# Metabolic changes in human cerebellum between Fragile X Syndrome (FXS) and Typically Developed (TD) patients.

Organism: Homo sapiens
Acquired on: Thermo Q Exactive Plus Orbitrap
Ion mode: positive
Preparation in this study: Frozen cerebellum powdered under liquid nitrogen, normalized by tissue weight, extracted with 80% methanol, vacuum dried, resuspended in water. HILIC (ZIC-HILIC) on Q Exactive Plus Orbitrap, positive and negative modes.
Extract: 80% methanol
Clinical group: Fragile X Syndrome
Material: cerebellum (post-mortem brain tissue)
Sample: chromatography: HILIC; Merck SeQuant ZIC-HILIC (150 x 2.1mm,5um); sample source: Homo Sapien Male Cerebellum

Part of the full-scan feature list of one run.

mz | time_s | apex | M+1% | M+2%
170.190 | 6 | 1.9e4 | - | -
159.169 | 6 | 1.8e4 | - | -
394.189 | 8 | 2.5e4 | - | -
466.410 | 8 | 2.3e4 | - | -
153.102 | 12 | 2.4e4 | - | -
759.221 | 12 | 2.3e4 | - | -
382.041 | 13 | 2.7e4 | - | -
170.118 | 13 | 2.5e4 | - | -
392.287 | 13 | 2.1e4 | - | -
128.071 | 13 | 2.1e4 | - | -
174.112 | 13 | 2.0e4 | - | -
198.128 | 13 | 1.8e4 | - | -
280.096 | 15 | 1.7e4 | - | -
350.326 | 16 | 2.3e4 | - | -
242.175 | 16 | 1.8e4 | - | -
438.378 | 18 | 2.1e4 | - | -
294.227 | 18 | 1.9e4 | - | -
272.138 | 19 | 2.3e4 | - | -
293.222 | 21 | 2.1e4 | - | -
162.907 | 21 | 1.9e4 | - | -
216.158 | 22 | 2.5e4 | - | -
326.378 | 22 | 2.0e4 | - | -
74.100 | 22 | 1.7e4 | - | -
797.740 | 22 | 1.3e4 | - | -
489.359 | 24 | 2.9e4 | - | -
437.345 | 24 | 2.4e4 | - | -
143.081 | 24 | 2.1e4 | - | -
839.788 | 24 | 2.0e4 | - | -
240.142 | 24 | 1.9e4 | - | -
554.462 | 24 | 1.8e4 | - | -
600.467 | 25 | 2.6e4 | - | -
182.009 | 25 | 2.3e4 | - | -
639.611 | 25 | 2.2e4 | - | -
90.080 | 25 | 1.6e4 | - | -
87.056 | 27 | 2.7e4 | - | -
134.081 | 27 | 2.6e4 | - | -
168.123 | 27 | 2.1e4 | - | -
210.028 | 28 | 2.1e4 | - | -
173.165 | 28 | 2.1e4 | - | -
180.138 | 28 | 2.1e4 | - | -
